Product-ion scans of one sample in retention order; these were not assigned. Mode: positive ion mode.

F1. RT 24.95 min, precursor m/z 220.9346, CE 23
90.977,100
94.008,16
166.843,16
180.081,18
202.089,32

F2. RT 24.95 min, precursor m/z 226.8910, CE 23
63.548,86
72.494,93
91.703,87
98.376,100
106.821,89
126.767,87
145.225,95
185.247,90
193.553,97
202.150,87
202.162,84

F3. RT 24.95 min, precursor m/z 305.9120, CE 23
73.960,43
94.111,47
202.066,100
244.283,38

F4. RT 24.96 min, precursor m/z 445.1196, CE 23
51.939,77
78.067,63
127.928,66
151.861,68
180.166,71
276.110,67
359.028,100

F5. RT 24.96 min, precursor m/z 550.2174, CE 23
60.630,82
67.615,77
77.778,77
82.067,93
122.569,100
202.347,98
252.862,82
257.519,89
272.441,97

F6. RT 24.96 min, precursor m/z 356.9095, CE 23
69.055,69
69.096,80
73.047,71
256.926,85
287.005,100

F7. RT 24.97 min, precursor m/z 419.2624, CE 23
84.950,69
94.123,75
97.950,79
98.135,100
113.032,78
124.120,70
139.942,71
140.025,83
333.744,78

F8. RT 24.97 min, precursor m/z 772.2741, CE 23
107.967,100
317.336,98
341.719,95
353.659,92
490.876,84
497.692,84
661.334,90

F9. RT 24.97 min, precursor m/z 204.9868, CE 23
85.961,10
88.978,15
98.061,9
130.148,9
137.177,8
204.987,100

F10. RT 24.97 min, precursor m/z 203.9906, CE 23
81.049,14
100.113,13
202.066,26
203.990,100

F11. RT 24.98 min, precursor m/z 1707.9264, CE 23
158.350,91
199.474,99
213.687,96
256.460,85
257.534,90
320.453,87
456.059,83
510.435,95
541.758,81
586.863,87
749.025,81
1008.971,91
1151.068,92
1371.930,100

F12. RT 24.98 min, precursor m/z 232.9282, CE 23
88.867,95
144.929,100

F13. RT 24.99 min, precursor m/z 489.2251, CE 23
57.063,6
57.938,8
68.097,6
80.936,8
106.912,7
219.893,6
251.241,6
325.993,6
360.043,7
489.224,100

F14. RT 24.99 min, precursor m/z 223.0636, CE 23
62.002,16
88.065,15
129.174,14
130.038,14
149.836,15
223.063,100

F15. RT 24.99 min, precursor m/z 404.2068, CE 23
55.257,88
58.841,88
65.523,89
65.568,82
66.767,91
102.543,91
118.392,90
320.484,100

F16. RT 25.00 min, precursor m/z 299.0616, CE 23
56.082,55
69.069,57
70.018,54
143.172,54
155.844,52
181.076,58
299.062,100

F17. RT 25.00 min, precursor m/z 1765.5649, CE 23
159.448,67
200.095,66
209.367,90
215.144,86
254.202,73
1070.718,100
1267.970,93
1710.375,84
1744.330,81

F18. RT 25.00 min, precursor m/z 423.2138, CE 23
286.254,9
293.123,8
295.717,8
351.264,8
423.214,100

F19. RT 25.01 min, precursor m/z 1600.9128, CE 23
225.255,75
308.155,68
355.256,81
443.407,73
467.421,100
705.746,87
739.435,74
812.457,82

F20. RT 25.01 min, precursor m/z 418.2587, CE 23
73.079,74
196.797,80
228.841,77
250.952,80
252.209,92
256.119,86
350.891,100

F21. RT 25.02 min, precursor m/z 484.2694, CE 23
60.894,42
144.181,49
171.119,40
481.056,44
484.275,100

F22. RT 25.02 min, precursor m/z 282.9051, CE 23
59.715,83
78.157,80
88.215,86
130.459,90
180.227,100
217.705,92

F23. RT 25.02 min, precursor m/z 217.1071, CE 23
59.911,21
81.067,21
81.997,22
99.948,21
111.967,22
155.070,24
202.066,40
202.089,44
217.107,100

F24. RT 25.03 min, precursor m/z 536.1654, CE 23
118.987,22
169.161,25
263.096,24
281.052,25
299.062,100
329.097,27
415.035,62
503.110,34

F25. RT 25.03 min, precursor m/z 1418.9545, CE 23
162.020,80
314.064,82
431.918,89
632.209,100
863.130,85
1037.572,93
1212.151,85
1325.999,92

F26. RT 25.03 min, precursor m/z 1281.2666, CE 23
260.753,88
261.283,85
433.995,88
621.591,86
1248.296,100

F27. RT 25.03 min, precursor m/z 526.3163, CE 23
73.105,92
103.119,88
103.127,100
113.149,98
150.890,99
194.941,90

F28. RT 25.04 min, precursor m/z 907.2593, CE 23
129.082,52
146.861,51
202.089,100
219.872,55
574.019,60
636.432,51

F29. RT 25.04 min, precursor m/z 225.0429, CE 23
63.085,35
65.076,31
156.827,33
181.170,35
225.043,100

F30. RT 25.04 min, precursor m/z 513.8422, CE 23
68.926,52
75.955,66
96.064,60
202.066,100
365.925,64
467.310,67

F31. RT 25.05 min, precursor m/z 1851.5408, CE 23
202.089,100
217.717,47
267.819,51
536.378,51
993.305,52

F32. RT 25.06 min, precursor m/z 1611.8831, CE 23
202.089,100
339.866,54
380.623,65
391.772,46
517.760,55
775.554,53
1234.928,58
1397.817,66

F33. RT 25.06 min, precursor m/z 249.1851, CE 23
54.064,30
78.952,40
88.978,40
249.186,100

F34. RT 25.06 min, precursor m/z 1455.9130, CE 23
266.133,100
287.737,78
297.301,71
536.183,69
564.657,83
620.571,71
768.534,82
1138.708,79

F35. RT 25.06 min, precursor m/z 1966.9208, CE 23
154.888,86
202.066,100
224.928,72
231.030,74
262.253,66
460.475,73
648.921,69
817.339,79

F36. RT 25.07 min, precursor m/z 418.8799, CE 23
53.481,97
55.878,94
62.641,86
79.550,88
79.567,91
91.598,88
113.140,91
119.600,88
127.816,90
210.367,88
228.337,91
237.210,81
241.695,91
265.644,100

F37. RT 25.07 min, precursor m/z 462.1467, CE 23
58.064,75
62.088,71
155.834,65
202.066,100
422.126,89

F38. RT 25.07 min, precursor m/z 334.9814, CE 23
74.042,63
85.977,68
142.002,88
202.066,100
205.023,95
228.831,89

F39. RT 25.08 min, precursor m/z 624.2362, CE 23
79.101,68
114.933,61
142.832,82
159.901,89
164.887,68
174.023,69
293.104,78
295.103,100
405.256,84
615.673,84

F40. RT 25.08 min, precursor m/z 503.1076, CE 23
56.914,17
60.888,21
125.028,16
167.056,29
281.051,25
299.061,100
359.028,27
415.036,55
503.108,18

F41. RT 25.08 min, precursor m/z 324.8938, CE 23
105.901,85
123.870,100
134.861,89
154.012,80
297.022,89
314.369,94

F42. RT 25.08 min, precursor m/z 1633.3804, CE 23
292.445,100
421.884,80
430.087,78
436.446,88
470.667,76
473.995,84
481.624,95
501.188,75
518.575,80
838.644,83
1421.048,85

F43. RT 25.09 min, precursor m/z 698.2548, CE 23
105.904,44
239.095,77
245.257,35
295.104,100
338.887,38
369.122,49
433.020,39
610.805,51

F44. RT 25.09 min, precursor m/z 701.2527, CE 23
94.959,100
270.116,93
374.729,97
417.832,99

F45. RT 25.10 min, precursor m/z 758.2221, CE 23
149.045,13
167.055,8
221.085,17
225.043,9
239.095,25
281.051,30
295.103,7
299.062,100
355.070,40
359.028,33
415.036,41
429.089,51
503.107,56
758.219,7

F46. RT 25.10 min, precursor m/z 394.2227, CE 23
110.088,100
125.885,79
207.120,93
220.962,83
285.010,94
330.746,85
333.148,100

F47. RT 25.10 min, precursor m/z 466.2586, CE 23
69.209,92
80.248,94
116.011,100
141.759,95
143.844,80
189.900,84
218.743,97

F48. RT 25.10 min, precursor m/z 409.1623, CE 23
56.940,22
83.118,25
104.044,25
201.070,27
202.089,50
306.078,28
315.188,28
318.793,26
334.774,30
338.235,26
409.162,100

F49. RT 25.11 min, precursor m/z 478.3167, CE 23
64.131,82
72.341,95
77.347,90
93.572,84
103.757,91
105.687,83
118.690,87
123.245,100
168.582,88
426.177,91

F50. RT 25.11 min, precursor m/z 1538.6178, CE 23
150.166,59
150.177,46
199.737,61
202.089,100
231.007,51
364.450,55
421.901,57
475.958,67
481.126,51
582.391,53
942.039,60
1402.269,67

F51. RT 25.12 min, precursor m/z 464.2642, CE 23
67.028,100
73.928,88
164.174,77
254.839,84
402.222,88
409.700,82

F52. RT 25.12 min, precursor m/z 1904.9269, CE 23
167.133,82
171.384,80
201.550,92
257.690,77
309.869,74
312.695,92
446.506,78
457.489,73
753.627,81
1034.163,100
1250.667,91
1474.063,86

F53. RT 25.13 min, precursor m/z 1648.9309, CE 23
198.618,100
201.327,94
208.699,98
471.657,87
632.766,94

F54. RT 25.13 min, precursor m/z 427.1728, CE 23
67.926,19
191.200,17
202.089,40
216.990,17
371.169,18
427.173,100

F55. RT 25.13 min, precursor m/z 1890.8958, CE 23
193.161,92
520.844,100
595.709,98
935.690,97
1343.343,96

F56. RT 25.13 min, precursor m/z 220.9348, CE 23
86.892,17
90.977,100
120.081,19

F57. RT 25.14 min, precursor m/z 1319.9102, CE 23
194.092,88
407.436,77
433.750,100
513.001,87
1034.085,84

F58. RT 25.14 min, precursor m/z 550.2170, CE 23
60.560,95
91.517,88
101.328,92
102.337,86
141.108,84
394.584,100

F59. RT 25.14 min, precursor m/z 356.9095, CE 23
58.973,88
100.925,93
145.182,100
276.083,88

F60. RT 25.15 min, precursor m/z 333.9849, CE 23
58.985,100
83.002,84
92.861,88
186.880,90
204.027,96
228.061,88

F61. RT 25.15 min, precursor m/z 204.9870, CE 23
88.978,13
204.987,100

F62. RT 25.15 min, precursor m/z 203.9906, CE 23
47.749,16
49.792,17
64.409,17
82.326,19
83.414,16
126.558,15
128.203,17
140.574,15
154.226,15
156.081,15
203.990,100

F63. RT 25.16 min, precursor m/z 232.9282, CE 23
66.894,83
150.979,100

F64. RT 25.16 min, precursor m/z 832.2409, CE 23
107.967,11
126.970,9
216.027,8
221.085,10
239.096,14
281.053,12
299.062,32
355.070,100
415.037,12
418.036,9
429.089,10
440.863,8
498.497,8
730.448,10

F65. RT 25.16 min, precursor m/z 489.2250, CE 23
60.969,7
66.980,8
125.914,6
205.843,7
297.784,7
311.722,5
418.996,10
489.225,100

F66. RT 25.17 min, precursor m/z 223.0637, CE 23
53.765,13
60.249,12
77.806,14
82.556,13
91.702,14
114.350,14
120.651,13
141.238,12
184.328,13
223.064,100

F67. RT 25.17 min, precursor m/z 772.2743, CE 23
80.948,61
81.093,49
202.089,100
278.897,47
463.517,55
683.923,58

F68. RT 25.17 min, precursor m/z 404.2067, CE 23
82.953,92
86.074,94
130.927,77
184.910,99
194.985,98
228.888,100

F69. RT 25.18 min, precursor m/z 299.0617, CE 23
60.082,92
65.010,97
162.900,100
164.963,91

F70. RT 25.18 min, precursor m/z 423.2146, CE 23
56.308,7
63.324,7
66.401,7
76.797,6
78.164,7
80.069,7
143.723,6
146.665,6
168.604,6
173.088,6
423.214,100

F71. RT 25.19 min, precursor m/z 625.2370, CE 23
66.959,87
96.081,94
102.133,87
124.856,98
199.068,100
597.126,84

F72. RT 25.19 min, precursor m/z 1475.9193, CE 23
154.856,91
220.895,80
545.738,99
781.464,86
795.057,100
816.539,91
1031.370,98
1060.265,87
1167.317,99
1177.885,97

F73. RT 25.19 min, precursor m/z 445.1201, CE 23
58.560,80
78.519,90
82.649,100
85.529,85
171.331,86
200.539,90
251.424,92
277.546,95
344.788,89

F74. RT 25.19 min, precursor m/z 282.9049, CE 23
63.126,91
69.118,91
71.476,88
77.620,88
92.381,90
99.296,94
112.180,79
118.179,90
234.463,100
280.552,76

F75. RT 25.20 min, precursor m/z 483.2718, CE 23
57.896,98
188.227,86
192.834,93
287.220,100
457.337,85

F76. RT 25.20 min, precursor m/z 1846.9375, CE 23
156.044,76
197.596,84
246.111,100
284.060,81
309.484,78
326.261,85
339.471,75
682.526,91
857.168,90
1582.279,85
1790.796,93

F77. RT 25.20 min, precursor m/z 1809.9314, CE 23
150.271,81
188.180,76
229.856,75
352.127,74
362.519,78
396.846,100
450.566,79
584.439,82
614.284,87
1063.927,84
1130.976,73
1143.810,81

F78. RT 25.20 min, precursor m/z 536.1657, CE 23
145.056,27
228.939,22
281.051,40
299.062,100
380.244,23
415.036,39
503.108,34
520.112,22

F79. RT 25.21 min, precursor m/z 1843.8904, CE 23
157.445,86
161.611,78
183.623,99
189.655,86
231.829,84
390.773,82
948.025,95
1496.879,100

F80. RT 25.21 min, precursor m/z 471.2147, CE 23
121.029,18
182.829,21
231.874,18
245.277,18
253.170,20
262.768,18
425.914,20
471.214,100

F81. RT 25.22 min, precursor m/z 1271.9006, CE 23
136.977,87
220.099,84
245.837,86
328.826,88
455.748,90
543.974,82
603.928,77
1061.900,100
1258.098,98

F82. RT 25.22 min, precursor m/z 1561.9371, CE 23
165.461,88
192.011,89
213.758,76
218.565,78
237.756,90
394.736,81
415.294,80
648.437,85
863.890,100
992.390,86
1055.927,98
1291.805,86
1318.813,91
1345.834,82

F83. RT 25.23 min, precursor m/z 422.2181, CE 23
54.064,97
134.115,93
171.107,100
260.063,95

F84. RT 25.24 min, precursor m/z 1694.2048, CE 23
151.247,69
275.544,65
283.756,74
362.514,67
481.657,71
568.792,72
820.400,100
1363.469,77
1431.079,76

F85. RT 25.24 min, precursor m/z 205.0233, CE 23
68.926,10
88.978,18
205.023,100

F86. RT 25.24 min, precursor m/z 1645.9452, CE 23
201.311,91
1129.304,100
1153.309,93

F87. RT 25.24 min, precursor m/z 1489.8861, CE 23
200.146,88
331.810,94
334.370,90
460.036,100
477.899,100
501.843,87
548.064,97
655.370,97

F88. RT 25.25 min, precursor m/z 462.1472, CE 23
105.992,90
183.918,86
222.247,91
259.018,86
345.916,100
361.348,89

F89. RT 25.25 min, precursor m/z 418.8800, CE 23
82.051,45
213.875,42
225.130,46
308.078,47
350.893,100

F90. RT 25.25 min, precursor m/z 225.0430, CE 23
50.038,44
54.026,38
73.035,40
87.084,44
225.044,100

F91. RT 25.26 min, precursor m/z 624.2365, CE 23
114.937,61
239.095,69
295.104,100
311.697,70
369.121,66
477.711,77
598.125,77
620.542,79

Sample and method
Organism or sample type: Homo sapiens
Mass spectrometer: Thermo Orbitrap Exploris 240
Material: cultured fibroblast cells
Strain: HFF-hTERT fibroblasts
Treatment: mock infection
Time: 48 hours post infection
Sample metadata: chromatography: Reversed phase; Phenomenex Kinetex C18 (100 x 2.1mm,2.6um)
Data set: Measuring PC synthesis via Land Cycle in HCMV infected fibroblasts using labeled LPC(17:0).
